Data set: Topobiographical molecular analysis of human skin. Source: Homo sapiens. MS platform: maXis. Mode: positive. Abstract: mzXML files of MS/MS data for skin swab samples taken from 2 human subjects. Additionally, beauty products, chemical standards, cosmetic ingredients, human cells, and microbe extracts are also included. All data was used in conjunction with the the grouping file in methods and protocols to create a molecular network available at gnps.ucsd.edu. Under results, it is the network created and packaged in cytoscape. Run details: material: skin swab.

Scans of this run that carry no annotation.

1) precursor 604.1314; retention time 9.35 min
Peak m/z,Height
599.772,1000
600.110,924
604.131,876
598.123,771
173.150,714
598.458,533
269.722,505
299.254,505
327.754,467
117.091,419
600.773,419
330.237,390
598.788,390
270.223,381

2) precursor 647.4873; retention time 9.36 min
Peak m/z,Height
173.151,1000
115.112,382
175.132,366
233.174,358
117.088,323
291.218,323
231.192,201
337.096,189
232.193,185
445.321,177
289.236,173
174.152,157
115.074,154
349.257,150

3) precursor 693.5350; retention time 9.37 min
Peak m/z,Height
693.533,1000
115.110,176
173.153,155
269.715,91
691.524,89
117.092,79
656.987,76
685.511,74
685.015,70
691.477,66
690.289,64
385.817,57
690.496,55
176.142,53

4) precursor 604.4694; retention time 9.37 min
Peak m/z,Height
599.774,1000
598.454,980
598.125,822
173.152,787
600.104,713
604.465,540
600.442,510
598.792,505
233.172,465
175.133,272
327.754,257
117.089,252
185.139,248
359.274,228

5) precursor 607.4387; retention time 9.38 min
Peak m/z,Height
605.448,1000
605.783,649
607.434,603
600.106,341
604.130,262
173.154,247
600.439,220
599.772,210
598.458,178
598.120,165
604.463,165
117.092,158
599.120,146
600.782,141

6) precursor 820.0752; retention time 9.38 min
Peak m/z,Height
820.082,1000
816.570,578
816.074,511
815.581,422
173.154,250
817.626,206
465.331,183
817.072,183
157.122,178
233.178,172
817.275,167
563.372,156
813.576,156
815.971,150

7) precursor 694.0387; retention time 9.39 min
Peak m/z,Height
694.032,1000
173.151,125
685.018,74
685.520,68
175.133,53
269.718,48
686.026,47
117.091,47
691.511,32
157.118,31
115.113,29
687.993,26
690.599,26
687.494,25

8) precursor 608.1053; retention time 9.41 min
Peak m/z,Height
605.448,1000
605.780,606
606.115,310
599.775,252
601.752,232
600.108,215
606.456,158
231.196,148
608.099,145
600.440,130
600.772,113
117.089,101
604.789,98
347.285,95

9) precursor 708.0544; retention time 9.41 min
Peak m/z,Height
365.134,1000
708.048,888
366.141,367
705.497,274
173.153,228
227.199,167
706.470,153
307.259,144
115.112,116
705.598,116
413.309,112
640.452,112
670.445,112
233.183,107

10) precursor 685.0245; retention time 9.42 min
Peak m/z,Height
173.153,1000
231.193,1000
682.511,750
683.504,669
298.739,657
175.129,547
683.169,401
269.721,390
682.831,366
356.774,332
272.196,326
327.758,326
272.697,267
243.176,262

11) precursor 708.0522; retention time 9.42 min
Peak m/z,Height
708.050,1000
365.135,458
115.108,191
117.091,164
255.233,143
366.137,143
706.473,128
173.154,125
706.011,110
703.998,98
607.386,95
551.317,86
699.531,83
705.004,83

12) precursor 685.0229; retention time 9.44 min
Peak m/z,Height
685.016,1000
173.151,309
231.195,243
269.719,178
115.110,161
117.091,156
298.738,132
289.236,129
327.759,101
233.173,100
682.509,98
682.840,98
682.183,89
174.155,81

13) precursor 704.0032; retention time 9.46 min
Peak m/z,Height
365.136,1000
700.493,860
173.151,830
699.992,800
701.529,640
700.992,630
115.109,590
699.045,540
700.859,350
699.474,330
699.544,320
437.882,290
575.348,290
596.673,270

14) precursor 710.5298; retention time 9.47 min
Peak m/z,Height
707.545,1000
708.046,706
710.525,308
708.549,289
706.973,128
173.153,105
365.129,79
707.476,69
685.007,58
706.479,54
699.528,50
115.112,49
707.962,43
117.088,40

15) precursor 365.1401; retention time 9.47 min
Peak m/z,Height
106.033,1000
151.094,595
169.198,595
142.117,548
162.082,476
226.956,476
363.176,476
184.889,452

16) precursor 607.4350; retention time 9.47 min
Peak m/z,Height
605.446,1000
605.781,945
607.433,705
599.774,341
604.124,258
301.216,256
600.104,247
604.463,212
173.151,200
598.448,167
243.171,156
601.764,155
600.444,135
272.196,121

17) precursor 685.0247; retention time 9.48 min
Peak m/z,Height
685.018,1000
173.153,552
115.111,274
231.194,233
269.717,228
327.759,151
298.738,150
289.237,137
233.173,127
356.776,114
270.218,84
241.198,81
175.131,77
330.237,75

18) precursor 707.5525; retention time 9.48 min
Peak m/z,Height
707.546,1000
704.498,183
703.995,138
704.994,135
705.502,83
115.112,67
365.136,63
231.194,39
173.153,31
699.539,24
706.010,20
117.089,20
366.145,20
233.174,18

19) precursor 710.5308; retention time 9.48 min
Peak m/z,Height
708.047,1000
707.546,954
708.548,532
710.526,379
173.153,105
707.474,90
706.974,86
706.471,67
707.973,62
699.531,59
366.137,40
700.043,38
117.089,34
365.133,32

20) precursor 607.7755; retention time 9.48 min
Peak m/z,Height
605.779,1000
605.448,675
606.115,449
600.106,161
599.772,157
173.152,156
607.767,148
600.772,132
604.125,114
115.111,108
604.798,106
214.153,99
598.451,99
600.439,97

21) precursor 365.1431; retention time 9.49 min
Peak m/z,Height
243.092,1000
151.093,733
212.140,733
202.019,667
226.947,667
352.858,633
158.963,567

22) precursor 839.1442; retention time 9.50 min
Peak m/z,Height
839.145,1000
698.479,460
699.487,241
173.156,195
231.195,184
698.981,172
214.158,155
175.129,149
821.296,144
215.143,138
115.113,132
186.125,132
263.182,132
495.315,132

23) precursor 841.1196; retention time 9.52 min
Peak m/z,Height
839.136,1000
838.636,420
841.120,310
117.088,186
698.482,175
838.465,168
698.974,161
173.154,131
231.194,120
699.995,117
839.497,95
174.161,91
270.221,91
484.358,91

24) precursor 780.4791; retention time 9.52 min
Peak m/z,Height
698.989,1000
698.488,445
699.486,374
696.007,189
696.508,103
699.991,96
365.139,61
776.571,59
777.531,59
778.534,56
117.087,48
224.168,48
311.226,48
697.014,47

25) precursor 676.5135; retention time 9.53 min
Peak m/z,Height
173.153,1000
365.135,353
175.131,287
115.109,284
233.174,251
291.218,249
174.157,247
231.195,233
117.091,193
289.236,189
366.142,124
232.199,120
261.203,120
407.298,111

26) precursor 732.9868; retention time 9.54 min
Peak m/z,Height
698.486,1000
698.986,710
699.484,269
732.981,201
699.999,161
687.506,108
730.535,105
311.290,89
729.526,89
730.214,89
466.811,83
173.145,77
263.236,77
287.843,74

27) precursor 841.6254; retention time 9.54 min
Peak m/z,Height
841.614,1000
839.135,941
839.636,743
838.638,640
173.150,204
117.089,162
175.134,117
698.477,112
387.273,101
347.268,89
698.985,89
133.090,87
232.225,87
837.621,87

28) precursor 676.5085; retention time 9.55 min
Peak m/z,Height
173.153,1000
337.102,401
231.197,361
365.133,344
175.130,258
115.110,241
676.509,232
233.174,215
291.214,186
289.238,178
283.258,143
117.092,123
350.247,123
407.298,120

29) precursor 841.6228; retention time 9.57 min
Peak m/z,Height
838.633,1000
839.137,863
839.639,531
841.615,471
173.153,335
115.109,239
232.197,97
838.929,93
117.091,90
233.175,77
231.192,76
175.133,64
838.118,59
291.216,54

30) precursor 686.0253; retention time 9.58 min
Peak m/z,Height
173.153,1000
231.195,440
214.155,296
233.173,278
115.111,238
289.238,187
269.719,172
185.134,171
175.132,157
117.089,142
243.179,142
174.155,140
347.277,134
405.319,122

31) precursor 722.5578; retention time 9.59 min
Peak m/z,Height
722.550,1000
173.152,201
715.049,183
231.196,181
115.113,169
720.539,166
720.875,160
714.031,155
174.150,115
720.483,112
438.342,100
714.535,100
719.531,92
289.232,80

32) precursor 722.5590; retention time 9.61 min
Peak m/z,Height
722.552,1000
115.112,108
714.041,86
117.091,66
717.010,60
173.154,55
720.876,55
714.555,48
231.197,47
101.097,44
291.207,38
233.173,37
720.696,33
719.653,32

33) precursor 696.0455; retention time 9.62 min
Peak m/z,Height
694.034,1000
693.532,995
694.534,406
173.152,136
685.018,110
685.521,95
117.090,82
115.111,70
231.195,46
233.173,43
687.490,30

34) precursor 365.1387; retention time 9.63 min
Peak m/z,Height
365.135,1000
243.095,55
349.293,38
177.114,37
172.922,34
129.987,32
135.010,32
214.970,31
130.989,29
215.204,29

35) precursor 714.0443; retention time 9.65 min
Peak m/z,Height
714.038,1000
173.152,395
231.193,147
328.265,119
405.317,119
233.175,117
269.717,111
117.088,106
711.027,94
349.266,92
177.090,89
298.739,81
457.996,78
687.131,78

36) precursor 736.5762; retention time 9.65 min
Peak m/z,Height
736.566,1000
734.016,292
733.521,211
734.517,117
231.193,114
173.150,107
728.053,99
733.004,96
115.111,89
117.089,89
733.812,84
233.174,79
291.216,79
166.124,69

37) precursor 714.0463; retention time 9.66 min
Peak m/z,Height
714.039,1000
173.152,513
231.194,333
298.740,234
115.113,222
233.173,205
385.805,202
269.714,171
116.117,165
117.091,125
356.781,120
414.828,117
299.243,114
232.198,111

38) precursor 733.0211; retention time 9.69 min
Peak m/z,Height
733.015,1000
729.006,340
117.090,143
465.339,112
173.150,101
175.129,101
730.531,96
725.004,94
730.017,94
729.519,73
309.220,70
727.968,70
424.663,65
729.220,65

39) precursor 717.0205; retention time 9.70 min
Peak m/z,Height
714.037,1000
714.540,661
173.152,369
715.041,246
717.017,236
115.111,219
117.090,201
231.194,187
327.760,174
298.738,160
233.174,140
269.716,125
214.153,109
289.235,106

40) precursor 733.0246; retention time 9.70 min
Peak m/z,Height
733.017,1000
729.512,312
729.016,247
173.152,187
730.021,93
724.508,78
115.075,71
115.109,71
728.533,65
730.512,62
728.509,60
731.033,58
347.276,56
730.549,56

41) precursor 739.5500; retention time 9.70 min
Peak m/z,Height
737.068,1000
736.564,993
737.569,750
739.549,590
735.997,114
233.175,103
115.111,97
173.153,95
735.493,79
715.043,68
728.055,61
734.218,61
736.995,56
563.387,50

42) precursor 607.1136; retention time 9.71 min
Peak m/z,Height
605.448,1000
599.771,370
600.107,353
173.153,216
600.438,200
598.787,183
598.119,173
598.459,166
604.125,166
115.109,138
601.762,138
233.174,123
604.463,123
603.792,121

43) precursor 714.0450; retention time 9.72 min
Peak m/z,Height
714.040,1000
173.152,477
115.111,264
231.193,262
298.737,259
269.718,239
327.760,179
233.175,141
299.242,135
289.237,134
356.774,117
117.090,114
270.221,108
349.255,84

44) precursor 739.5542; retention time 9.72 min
Peak m/z,Height
737.068,1000
736.566,956
737.571,568
739.545,387
735.992,106
735.491,96
737.500,85
736.496,81
115.110,78
117.092,76
173.152,59
736.993,54
736.218,45
233.170,42

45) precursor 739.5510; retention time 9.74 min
Peak m/z,Height
737.066,1000
736.568,921
737.569,579
739.547,465
173.153,121
735.996,121
736.997,94
735.489,79
736.495,78
117.090,55
231.196,48
728.043,34
505.338,32
